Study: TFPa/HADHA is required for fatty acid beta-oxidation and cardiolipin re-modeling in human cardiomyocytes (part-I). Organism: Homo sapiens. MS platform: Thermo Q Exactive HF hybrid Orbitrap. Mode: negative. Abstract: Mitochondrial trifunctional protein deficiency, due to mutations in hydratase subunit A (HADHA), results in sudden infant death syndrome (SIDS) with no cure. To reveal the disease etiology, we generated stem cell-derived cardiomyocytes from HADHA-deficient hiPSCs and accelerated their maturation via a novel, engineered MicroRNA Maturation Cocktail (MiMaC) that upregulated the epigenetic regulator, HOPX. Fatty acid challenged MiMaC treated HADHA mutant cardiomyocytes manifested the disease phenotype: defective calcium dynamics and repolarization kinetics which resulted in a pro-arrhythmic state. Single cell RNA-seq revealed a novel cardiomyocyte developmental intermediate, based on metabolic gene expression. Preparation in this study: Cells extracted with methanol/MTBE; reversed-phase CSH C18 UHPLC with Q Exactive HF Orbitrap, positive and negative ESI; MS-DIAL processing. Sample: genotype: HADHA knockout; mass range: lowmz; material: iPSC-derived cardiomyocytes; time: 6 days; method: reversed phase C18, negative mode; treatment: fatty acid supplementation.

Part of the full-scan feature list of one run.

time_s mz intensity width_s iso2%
698 157.9697 1.7e5 2 -
698 389.2910 1.5e5 6 -
698 508.3760 1.3e5 8 -
698 360.1482 1.2e5 10 -
698 226.0538 1.2e5 2 -
699 212.0854 8.2e5 55 -
699 212.9267 2.0e5 7 -
699 134.0348 1.9e5 16 -
700 114.9350 2.2e5 15 -
700 348.9661 1.3e5 3 -
701 212.0590 3.6e5 36 -
701 215.8960 1.4e5 6 -
702 345.1372 1.2e5 3 -
702 212.0521 1.8e5 3 -
702 391.2586 1.4e5 3 -
703 933.7263 1.7e5 4 -
703 116.9273 8.6e5 9 -
703 212.1345 4.4e5 3 -
703 820.6431 1.8e5 8 -
703 403.3066 1.5e5 6 -
704 212.0900 3.6e5 19 -
704 493.3600 2.4e5 13 -
704 212.9276 2.1e5 3 -
704 211.2281 2.0e5 5 -
704 212.0966 1.7e5 8 -
704 451.3096 1.3e5 3 -
704 329.1912 1.6e5 5 -
706 212.0151 6.3e5 10 -
707 156.9800 6.1e5 11 -
708 226.9626 1.4e5 11 -
709 483.3283 1.2e5 7 -
710 116.9273 9.9e5 5 -
710 394.2631 9.1e5 16 -
710 212.0651 8.4e5 27 -
710 116.9712 5.3e5 90 -
710 220.0197 2.9e5 25 -
710 118.0398 2.7e5 6 -
710 481.3308 2.5e5 10 -
710 391.2587 1.9e5 6 -
710 299.0062 1.9e5 5 -
